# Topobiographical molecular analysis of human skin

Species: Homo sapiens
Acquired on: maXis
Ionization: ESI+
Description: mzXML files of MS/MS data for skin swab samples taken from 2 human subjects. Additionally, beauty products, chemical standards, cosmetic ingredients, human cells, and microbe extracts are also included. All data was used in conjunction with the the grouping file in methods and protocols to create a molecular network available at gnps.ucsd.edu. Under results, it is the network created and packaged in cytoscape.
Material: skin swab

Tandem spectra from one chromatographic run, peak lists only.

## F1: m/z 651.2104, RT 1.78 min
<peaks>
331.223 <43>
335.211 <48>
337.103 <999>
338.009 <57>
338.108 <242>
339.111 <105>
340.099 <48>
359.255 <43>
365.127 <52>
439.091 <43>
455.773 <43>
470.250 <46>
504.118 <50>
528.406 <48>
607.136 <46>
</peaks>

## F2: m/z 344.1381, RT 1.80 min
<peaks>
105.034 <429>
106.035 <94>
163.076 <999>
164.076 <174>
179.008 <46>
212.838 <50>
240.855 <41>
256.896 <48>
285.028 <41>
287.026 <30>
305.048 <46>
305.235 <50>
309.204 <67>
309.844 <46>
329.167 <44>
</peaks>

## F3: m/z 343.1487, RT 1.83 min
<peaks>
93.062 <37>
105.032 <354>
106.037 <58>
111.955 <44>
132.982 <39>
163.075 <999>
164.079 <148>
178.994 <37>
199.971 <40>
207.171 <46>
253.884 <42>
277.168 <46>
283.034 <40>
285.196 <37>
288.925 <40>
301.136 <39>
303.075 <44>
324.061 <42>
</peaks>

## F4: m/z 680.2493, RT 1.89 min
<peaks>
198.994 <56>
243.010 <49>
295.002 <45>
325.035 <54>
337.037 <49>
337.104 <589>
337.201 <49>
338.106 <225>
339.106 <58>
340.121 <47>
346.997 <42>
365.134 <999>
366.137 <221>
367.143 <105>
370.963 <51>
428.079 <47>
471.060 <60>
547.933 <45>
</peaks>

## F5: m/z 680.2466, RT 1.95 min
<peaks>
191.068 <49>
337.103 <582>
338.111 <135>
355.013 <42>
357.185 <46>
365.134 <999>
366.136 <318>
367.142 <44>
399.101 <46>
423.120 <44>
472.101 <55>
509.960 <44>
526.150 <57>
590.009 <42>
634.203 <42>
</peaks>

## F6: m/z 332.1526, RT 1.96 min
<peaks>
105.031 <213>
149.059 <999>
150.062 <174>
151.063 <36>
271.098 <43>
272.915 <34>
</peaks>

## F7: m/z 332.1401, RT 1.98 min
<peaks>
105.033 <342>
106.036 <60>
149.060 <999>
150.062 <275>
157.084 <47>
186.118 <77>
291.078 <50>
293.042 <47>
307.117 <47>
</peaks>

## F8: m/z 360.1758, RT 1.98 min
<peaks>
76.909 <41>
97.993 <47>
105.032 <305>
163.075 <999>
164.078 <159>
165.081 <52>
215.048 <39>
247.003 <41>
260.869 <37>
265.093 <39>
269.004 <37>
301.142 <43>
316.009 <41>
319.099 <43>
</peaks>

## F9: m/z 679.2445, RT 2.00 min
<peaks>
150.065 <25>
184.022 <24>
312.977 <24>
328.284 <30>
336.297 <25>
337.104 <624>
338.106 <108>
339.106 <91>
341.101 <25>
365.133 <999>
365.213 <22>
366.138 <227>
367.136 <75>
423.882 <22>
439.099 <22>
453.505 <36>
474.025 <25>
482.941 <23>
</peaks>

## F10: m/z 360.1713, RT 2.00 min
<peaks>
105.032 <343>
106.036 <31>
107.039 <40>
112.963 <33>
139.038 <34>
163.074 <999>
164.078 <107>
165.085 <37>
230.035 <31>
263.128 <30>
271.023 <28>
282.844 <30>
283.265 <31>
299.042 <30>
301.184 <37>
324.097 <45>
</peaks>

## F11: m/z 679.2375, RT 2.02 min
<peaks>
243.100 <57>
249.145 <42>
265.141 <44>
281.982 <61>
285.700 <44>
336.997 <42>
337.106 <529>
338.105 <124>
365.135 <999>
366.139 <299>
367.145 <135>
368.146 <44>
387.122 <44>
490.964 <42>
508.035 <46>
547.235 <42>
548.142 <44>
558.820 <42>
</peaks>

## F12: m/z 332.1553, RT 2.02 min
<peaks>
103.047 <52>
105.033 <431>
124.870 <52>
149.058 <999>
150.061 <219>
151.068 <62>
196.044 <46>
197.888 <52>
237.212 <48>
244.081 <59>
266.902 <50>
267.028 <52>
275.093 <46>
313.198 <46>
</peaks>

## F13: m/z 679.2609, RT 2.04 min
<peaks>
163.071 <43>
183.855 <41>
248.944 <45>
254.921 <39>
275.879 <47>
307.138 <47>
316.126 <47>
337.103 <656>
338.110 <71>
365.135 <999>
366.139 <214>
367.141 <58>
428.100 <41>
451.023 <43>
498.917 <39>
515.064 <39>
524.005 <39>
593.123 <39>
</peaks>

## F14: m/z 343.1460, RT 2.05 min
<peaks>
105.031 <341>
106.036 <22>
113.060 <23>
145.064 <24>
160.990 <23>
163.074 <999>
164.078 <115>
181.054 <24>
185.113 <25>
187.188 <24>
216.163 <25>
260.031 <23>
270.049 <25>
273.188 <27>
323.228 <23>
</peaks>

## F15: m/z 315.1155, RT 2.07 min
<peaks>
105.034 <313>
106.035 <37>
125.099 <34>
132.989 <34>
143.083 <32>
149.058 <999>
150.061 <182>
151.069 <36>
180.049 <32>
239.078 <37>
258.063 <37>
281.138 <34>
286.066 <39>
288.854 <32>
291.882 <34>
297.089 <34>
305.085 <36>
313.096 <32>
</peaks>

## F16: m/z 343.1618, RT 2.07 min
<peaks>
105.033 <321>
106.038 <33>
109.027 <46>
109.068 <50>
124.957 <56>
159.024 <37>
160.030 <45>
163.074 <999>
164.081 <100>
254.216 <37>
261.029 <43>
309.205 <37>
323.074 <35>
</peaks>

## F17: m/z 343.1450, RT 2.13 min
<peaks>
105.032 <418>
106.037 <112>
117.073 <56>
163.075 <999>
164.078 <106>
165.073 <42>
184.070 <44>
191.057 <56>
234.876 <48>
247.012 <48>
253.064 <42>
260.041 <54>
261.021 <69>
269.135 <46>
307.197 <39>
310.982 <42>
327.017 <44>
328.212 <44>
</peaks>

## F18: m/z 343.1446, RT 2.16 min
<peaks>
105.032 <290>
106.035 <85>
117.069 <31>
132.101 <29>
135.008 <27>
152.155 <35>
162.817 <25>
163.075 <999>
164.077 <157>
215.135 <28>
268.151 <31>
273.224 <25>
275.025 <25>
301.140 <28>
334.091 <36>
</peaks>

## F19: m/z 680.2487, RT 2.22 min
<peaks>
160.995 <22>
163.078 <21>
262.970 <22>
336.993 <21>
337.104 <450>
338.106 <123>
339.111 <32>
339.143 <23>
363.200 <23>
363.897 <21>
365.134 <999>
366.138 <240>
366.804 <23>
367.143 <45>
548.957 <28>
595.095 <21>
648.015 <21>
</peaks>

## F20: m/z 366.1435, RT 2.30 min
<peaks>
210.982 <791>
270.098 <915>
286.066 <832>
300.963 <999>
318.073 <874>
341.086 <915>
361.348 <832>
</peaks>

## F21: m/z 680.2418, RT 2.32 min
<peaks>
301.126 <41>
337.104 <602>
338.108 <124>
339.116 <28>
350.242 <40>
359.878 <41>
361.017 <38>
365.133 <999>
365.253 <40>
366.139 <162>
367.138 <88>
368.144 <34>
519.133 <38>
522.068 <49>
618.995 <41>
</peaks>

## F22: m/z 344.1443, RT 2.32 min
<peaks>
105.033 <343>
106.038 <97>
163.002 <47>
163.074 <999>
164.078 <130>
181.089 <57>
210.873 <47>
219.014 <45>
235.941 <45>
240.032 <50>
260.134 <62>
263.054 <45>
301.095 <47>
324.155 <47>
</peaks>

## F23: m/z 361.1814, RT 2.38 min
<peaks>
105.032 <395>
106.035 <63>
135.045 <26>
163.075 <999>
164.079 <169>
167.071 <34>
181.054 <32>
197.008 <35>
197.078 <32>
207.048 <35>
208.883 <35>
301.157 <31>
321.119 <31>
322.128 <31>
</peaks>

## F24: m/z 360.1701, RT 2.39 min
<peaks>
105.033 <290>
106.035 <102>
130.866 <25>
132.985 <25>
160.988 <27>
162.092 <28>
163.040 <25>
163.074 <999>
164.079 <113>
165.083 <29>
203.068 <30>
207.134 <25>
239.078 <28>
261.107 <28>
270.056 <29>
309.047 <29>
343.157 <29>
357.028 <28>
</peaks>

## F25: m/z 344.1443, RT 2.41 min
<peaks>
105.033 <376>
106.037 <78>
107.039 <43>
117.069 <50>
123.112 <46>
149.095 <46>
163.074 <999>
164.078 <176>
166.085 <55>
185.051 <43>
186.012 <55>
233.146 <43>
246.048 <50>
262.120 <50>
285.042 <46>
297.093 <50>
307.375 <50>
327.208 <48>
</peaks>

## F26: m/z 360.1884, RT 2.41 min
<peaks>
105.032 <380>
105.092 <29>
106.036 <75>
132.985 <38>
141.097 <35>
163.075 <999>
164.078 <111>
165.082 <40>
186.919 <29>
192.916 <40>
221.123 <29>
247.128 <31>
261.059 <35>
268.985 <40>
301.151 <27>
318.066 <31>
332.030 <32>
358.310 <35>
</peaks>

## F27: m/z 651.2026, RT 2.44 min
<peaks>
105.031 <65>
113.986 <55>
262.117 <47>
269.060 <57>
287.949 <52>
306.194 <50>
315.116 <57>
337.104 <999>
337.191 <55>
337.276 <70>
338.109 <294>
339.107 <105>
365.132 <147>
367.087 <55>
439.200 <52>
489.139 <52>
521.074 <47>
580.137 <55>
</peaks>

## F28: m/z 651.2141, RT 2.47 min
<peaks>
163.071 <37>
276.950 <53>
337.104 <999>
338.108 <169>
339.108 <72>
365.131 <109>
421.875 <45>
423.137 <45>
435.089 <37>
453.150 <43>
532.069 <43>
547.748 <43>
</peaks>

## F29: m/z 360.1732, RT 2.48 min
<peaks>
105.034 <195>
106.037 <31>
163.075 <999>
164.076 <106>
</peaks>

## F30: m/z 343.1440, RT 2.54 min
<peaks>
105.032 <326>
106.034 <82>
107.963 <43>
163.075 <999>
164.079 <102>
195.049 <41>
213.177 <39>
227.060 <45>
274.969 <37>
301.139 <52>
305.037 <43>
312.141 <43>
</peaks>

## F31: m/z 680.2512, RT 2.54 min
<peaks>
149.057 <35>
215.022 <35>
230.017 <39>
315.105 <42>
336.031 <39>
337.103 <590>
338.108 <121>
339.112 <46>
365.136 <999>
366.138 <191>
367.133 <26>
368.147 <39>
389.061 <40>
504.658 <39>
508.547 <35>
608.793 <40>
</peaks>

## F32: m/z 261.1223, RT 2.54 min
<peaks>
101.059 <839>
203.073 <999>
207.137 <759>
225.149 <559>
236.950 <799>
241.142 <839>
243.237 <759>
259.103 <839>
</peaks>

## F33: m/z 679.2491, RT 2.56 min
<peaks>
165.082 <37>
195.029 <37>
224.944 <37>
249.958 <34>
329.095 <37>
333.129 <39>
337.103 <999>
338.106 <187>
365.135 <803>
366.139 <298>
367.134 <94>
495.247 <53>
532.132 <44>
</peaks>

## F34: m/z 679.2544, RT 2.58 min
<peaks>
163.076 <59>
199.042 <39>
215.024 <41>
243.094 <31>
337.103 <521>
338.105 <180>
339.102 <26>
345.174 <33>
365.134 <999>
366.137 <294>
419.659 <36>
505.109 <34>
505.207 <34>
513.116 <34>
532.931 <31>
539.135 <33>
631.657 <36>
</peaks>

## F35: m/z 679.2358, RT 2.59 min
<peaks>
188.933 <21>
337.102 <456>
338.107 <194>
364.176 <22>
365.079 <30>
365.133 <999>
366.136 <220>
367.137 <35>
432.909 <21>
447.210 <22>
499.112 <22>
</peaks>

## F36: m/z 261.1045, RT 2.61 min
<peaks>
105.031 <60>
126.090 <57>
185.018 <57>
203.033 <48>
216.014 <60>
225.152 <63>
259.090 <48>
261.108 <999>
</peaks>

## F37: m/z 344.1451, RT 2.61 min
<peaks>
105.031 <493>
149.056 <50>
163.074 <999>
164.076 <145>
165.072 <58>
169.019 <55>
209.118 <58>
234.821 <48>
239.241 <53>
305.259 <55>
325.086 <50>
</peaks>

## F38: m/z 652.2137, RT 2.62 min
<peaks>
105.035 <41>
179.918 <48>
181.056 <46>
215.013 <46>
225.048 <50>
272.031 <50>
337.103 <999>
338.106 <165>
339.115 <115>
344.159 <41>
365.135 <78>
367.002 <50>
397.173 <48>
434.077 <43>
554.098 <41>
561.479 <50>
605.603 <50>
</peaks>

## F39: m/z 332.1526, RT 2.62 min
<peaks>
105.034 <325>
106.040 <59>
113.982 <39>
126.061 <37>
149.059 <999>
150.063 <114>
151.063 <55>
209.119 <47>
214.914 <49>
260.221 <45>
275.199 <41>
289.104 <41>
309.113 <37>
</peaks>

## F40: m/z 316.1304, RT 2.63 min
<peaks>
105.032 <367>
109.867 <50>
149.058 <999>
150.064 <369>
155.070 <70>
163.078 <68>
169.115 <50>
178.083 <48>
203.005 <48>
209.087 <58>
211.063 <50>
221.081 <55>
246.004 <55>
269.063 <50>
299.255 <48>
306.121 <53>
</peaks>

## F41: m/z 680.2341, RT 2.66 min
<peaks>
243.094 <32>
267.054 <29>
289.963 <31>
335.153 <34>
336.195 <29>
337.101 <532>
338.104 <98>
339.102 <29>
365.134 <999>
366.138 <187>
367.148 <47>
382.089 <31>
511.087 <31>
514.175 <29>
519.006 <29>
536.047 <41>
572.081 <37>
588.229 <29>
</peaks>

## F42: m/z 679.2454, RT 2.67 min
<peaks>
163.081 <39>
164.080 <47>
295.074 <32>
306.772 <37>
335.179 <32>
336.093 <34>
337.104 <573>
338.105 <183>
339.111 <35>
344.148 <32>
346.161 <37>
365.059 <44>
365.135 <999>
366.136 <158>
367.142 <32>
405.158 <35>
</peaks>

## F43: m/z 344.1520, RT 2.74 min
<peaks>
95.051 <46>
104.921 <66>
105.033 <433>
106.035 <107>
107.033 <58>
147.041 <51>
163.074 <999>
163.167 <46>
164.077 <153>
179.001 <56>
223.087 <53>
227.986 <68>
243.057 <49>
275.198 <46>
288.094 <46>
301.141 <78>
309.197 <49>
319.081 <49>
</peaks>

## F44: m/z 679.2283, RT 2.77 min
<peaks>
105.031 <60>
163.076 <38>
181.054 <40>
229.083 <33>
237.958 <33>
283.092 <40>
337.102 <645>
338.102 <141>
365.135 <999>
365.652 <35>
366.136 <234>
367.140 <55>
414.997 <33>
427.117 <32>
504.980 <43>
563.970 <38>
565.846 <33>
620.777 <38>
</peaks>

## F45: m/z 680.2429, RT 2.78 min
<peaks>
133.111 <20>
182.061 <22>
337.104 <526>
338.109 <107>
357.054 <20>
364.148 <22>
365.135 <999>
366.138 <152>
367.141 <54>
632.197 <20>
</peaks>

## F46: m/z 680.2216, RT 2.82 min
<peaks>
105.030 <34>
223.102 <34>
234.922 <43>
251.072 <40>
315.123 <40>
337.045 <36>
337.103 <614>
338.110 <98>
338.945 <43>
339.104 <25>
365.136 <999>
365.270 <23>
366.139 <321>
366.264 <40>
367.138 <81>
476.683 <34>
599.961 <34>
614.107 <34>
</peaks>

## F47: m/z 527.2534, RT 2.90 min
<peaks>
135.081 <77>
137.059 <230>
138.061 <67>
139.066 <61>
163.030 <64>
163.071 <67>
181.047 <193>
182.053 <70>
188.087 <89>
207.111 <74>
291.126 <61>
295.124 <61>
337.107 <70>
343.096 <61>
343.650 <80>
365.078 <61>
365.134 <999>
366.138 <101>
</peaks>

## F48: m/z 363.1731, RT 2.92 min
<peaks>
105.032 <524>
106.037 <266>
107.039 <161>
137.057 <185>
145.059 <201>
163.075 <999>
164.078 <951>
194.117 <250>
201.047 <193>
243.098 <218>
247.053 <161>
253.083 <177>
267.181 <242>
294.999 <218>
305.235 <161>
320.062 <226>
328.172 <169>
361.044 <201>
</peaks>

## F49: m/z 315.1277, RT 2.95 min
<peaks>
105.033 <320>
106.037 <59>
141.092 <59>
147.024 <49>
149.059 <999>
150.060 <264>
150.087 <59>
160.990 <69>
203.087 <64>
227.051 <59>
233.045 <49>
238.875 <51>
258.102 <69>
265.225 <61>
279.005 <56>
</peaks>

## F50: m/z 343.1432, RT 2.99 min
<peaks>
97.101 <40>
105.033 <349>
106.038 <41>
123.044 <55>
127.057 <45>
147.111 <33>
163.075 <999>
164.077 <103>
227.174 <38>
230.020 <50>
240.951 <36>
253.105 <40>
276.048 <40>
285.210 <41>
326.015 <36>
327.266 <52>
341.182 <36>
341.233 <36>
</peaks>

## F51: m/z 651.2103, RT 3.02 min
<peaks>
231.046 <28>
261.325 <43>
312.253 <45>
332.149 <43>
337.103 <999>
338.102 <222>
339.107 <70>
340.110 <41>
345.137 <49>
353.079 <41>
365.133 <113>
399.920 <47>
591.077 <43>
</peaks>

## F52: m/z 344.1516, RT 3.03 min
<peaks>
105.033 <437>
106.033 <44>
123.046 <47>
160.086 <44>
163.075 <999>
164.075 <111>
165.080 <42>
217.947 <47>
224.955 <44>
235.956 <58>
242.072 <44>
245.076 <47>
253.004 <44>
263.078 <47>
301.132 <42>
309.214 <49>
</peaks>

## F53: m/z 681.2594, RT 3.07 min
<peaks>
105.031 <41>
219.146 <38>
267.045 <36>
295.067 <43>
308.980 <43>
337.104 <697>
338.110 <161>
364.922 <38>
365.135 <999>
366.138 <336>
367.136 <71>
428.096 <38>
500.535 <43>
501.777 <39>
549.456 <45>
587.169 <47>
596.474 <38>
651.548 <49>
</peaks>

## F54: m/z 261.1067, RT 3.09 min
<peaks>
105.031 <62>
113.056 <53>
130.929 <59>
139.036 <56>
177.063 <70>
178.896 <53>
189.124 <64>
200.033 <56>
200.979 <62>
204.927 <70>
207.133 <106>
209.158 <67>
215.030 <62>
245.135 <53>
258.920 <53>
261.108 <999>
</peaks>

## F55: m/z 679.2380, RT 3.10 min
<peaks>
107.086 <38>
161.991 <38>
193.981 <45>
271.967 <45>
310.874 <58>
337.104 <763>
338.106 <193>
339.109 <67>
365.135 <999>
365.226 <43>
366.141 <366>
367.140 <126>
376.212 <49>
401.329 <40>
441.302 <40>
496.943 <41>
500.722 <58>
555.629 <41>
</peaks>

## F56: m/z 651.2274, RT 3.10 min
<peaks>
197.014 <37>
209.052 <31>
237.017 <33>
256.154 <41>
309.127 <33>
321.201 <36>
328.068 <34>
336.738 <39>
337.104 <999>
337.168 <34>
338.107 <214>
339.103 <109>
365.134 <119>
389.018 <34>
413.293 <34>
459.201 <37>
504.131 <33>
586.605 <41>
</peaks>

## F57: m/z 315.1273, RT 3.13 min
<peaks>
105.033 <139>
106.038 <53>
110.977 <27>
127.110 <28>
149.059 <999>
150.060 <114>
166.993 <28>
207.059 <29>
229.074 <23>
240.174 <27>
244.078 <26>
245.010 <25>
256.956 <23>
256.991 <28>
268.030 <36>
290.031 <29>
293.028 <25>
</peaks>

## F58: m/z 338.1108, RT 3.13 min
<peaks>
119.093 <999>
133.028 <759>
141.021 <919>
146.947 <919>
149.063 <759>
163.076 <879>
249.070 <759>
252.091 <879>
272.114 <879>
279.118 <759>
283.024 <959>
290.092 <999>
314.057 <759>
319.262 <759>
</peaks>

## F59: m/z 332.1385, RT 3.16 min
<peaks>
102.951 <45>
105.034 <371>
106.034 <61>
149.060 <999>
150.061 <265>
165.128 <39>
185.113 <51>
249.013 <43>
251.208 <55>
288.087 <57>
297.048 <41>
</peaks>

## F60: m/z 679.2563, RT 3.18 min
<peaks>
133.094 <27>
206.067 <29>
210.128 <27>
337.103 <567>
337.358 <27>
338.107 <56>
339.107 <39>
362.037 <27>
365.134 <999>
366.136 <339>
367.141 <36>
422.098 <28>
459.068 <27>
518.675 <28>
531.971 <33>
591.067 <29>
602.051 <31>
635.069 <31>
</peaks>

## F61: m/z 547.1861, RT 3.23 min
<peaks>
134.975 <66>
226.910 <61>
231.056 <58>
233.079 <114>
234.971 <51>
247.003 <51>
266.951 <58>
319.063 <61>
323.114 <56>
335.182 <61>
337.103 <999>
338.106 <425>
340.074 <53>
363.022 <61>
387.087 <53>
450.112 <53>
457.188 <56>
461.095 <53>
</peaks>

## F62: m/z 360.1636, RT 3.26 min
<peaks>
105.033 <199>
106.036 <28>
163.074 <999>
164.079 <177>
165.079 <41>
</peaks>

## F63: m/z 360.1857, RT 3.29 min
<peaks>
105.033 <355>
106.036 <78>
135.047 <30>
163.074 <999>
164.077 <147>
165.074 <22>
209.055 <35>
268.063 <35>
301.133 <35>
333.140 <35>
</peaks>

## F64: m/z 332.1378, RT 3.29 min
<peaks>
97.865 <54>
105.033 <351>
106.031 <39>
149.059 <999>
150.061 <247>
158.958 <37>
249.098 <52>
272.022 <41>
292.984 <41>
313.164 <43>
</peaks>

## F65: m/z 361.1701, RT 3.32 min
<peaks>
105.032 <253>
106.035 <69>
119.056 <34>
119.087 <30>
145.006 <42>
159.034 <35>
162.949 <35>
163.074 <999>
164.077 <210>
165.077 <32>
245.008 <30>
262.129 <35>
300.919 <32>
308.177 <35>
344.086 <37>
</peaks>

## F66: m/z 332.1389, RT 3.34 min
<peaks>
105.032 <276>
106.038 <127>
122.120 <34>
137.069 <36>
149.059 <999>
150.029 <53>
150.064 <152>
151.064 <51>
165.080 <40>
183.004 <42>
211.064 <40>
221.137 <42>
247.044 <51>
266.081 <36>
285.170 <36>
288.091 <62>
305.055 <40>
313.090 <71>
</peaks>

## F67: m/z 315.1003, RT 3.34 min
<peaks>
105.032 <393>
106.036 <77>
139.076 <74>
149.059 <999>
150.062 <151>
158.078 <59>
163.072 <65>
183.133 <65>
255.185 <56>
279.143 <74>
295.074 <56>
297.183 <53>
309.113 <65>
</peaks>

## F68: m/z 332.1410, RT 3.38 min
<peaks>
105.033 <378>
106.034 <31>
128.931 <36>
148.850 <31>
149.059 <999>
150.061 <148>
151.069 <36>
173.052 <36>
196.050 <34>
204.962 <34>
225.956 <44>
245.148 <33>
257.084 <39>
263.090 <36>
294.880 <31>
298.998 <36>
</peaks>

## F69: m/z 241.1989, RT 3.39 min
<peaks>
105.032 <292>
111.077 <82>
123.112 <82>
125.095 <76>
125.128 <82>
127.072 <72>
135.079 <79>
138.121 <82>
163.074 <570>
164.077 <120>
181.088 <86>
193.126 <86>
201.081 <82>
203.011 <82>
223.203 <89>
239.204 <79>
239.244 <79>
241.203 <999>
</peaks>

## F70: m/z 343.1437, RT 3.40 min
<peaks>
101.951 <36>
105.033 <292>
106.034 <142>
163.074 <999>
164.075 <171>
227.096 <36>
265.012 <38>
273.030 <40>
278.069 <42>
301.139 <52>
305.061 <38>
306.991 <40>
307.117 <42>
323.078 <42>
341.079 <36>
341.265 <25>
</peaks>

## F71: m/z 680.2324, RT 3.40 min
<peaks>
205.127 <36>
220.133 <29>
336.185 <33>
337.103 <522>
337.158 <33>
337.892 <30>
338.108 <125>
364.979 <27>
365.134 <999>
366.136 <254>
367.138 <59>
368.161 <33>
476.583 <30>
507.068 <29>
526.917 <32>
587.067 <32>
592.238 <43>
635.335 <29>
</peaks>

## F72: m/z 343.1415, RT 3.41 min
<peaks>
105.032 <251>
106.036 <43>
111.113 <22>
123.110 <21>
163.074 <999>
164.079 <133>
174.992 <21>
281.055 <21>
285.052 <21>
323.121 <21>
</peaks>

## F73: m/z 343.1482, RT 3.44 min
<peaks>
105.033 <532>
106.037 <59>
107.039 <47>
115.005 <47>
163.074 <999>
164.079 <185>
165.075 <49>
168.996 <49>
217.073 <49>
220.987 <49>
244.115 <52>
282.126 <47>
301.145 <42>
302.937 <47>
305.037 <59>
319.081 <47>
322.018 <45>
324.087 <47>
</peaks>

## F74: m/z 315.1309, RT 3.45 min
<peaks>
105.031 <242>
117.007 <61>
133.063 <72>
148.838 <64>
149.059 <999>
150.061 <178>
177.087 <61>
183.203 <56>
187.117 <72>
195.124 <61>
207.985 <64>
240.017 <53>
245.061 <53>
254.068 <61>
270.101 <61>
286.067 <70>
295.085 <58>
297.172 <58>
</peaks>
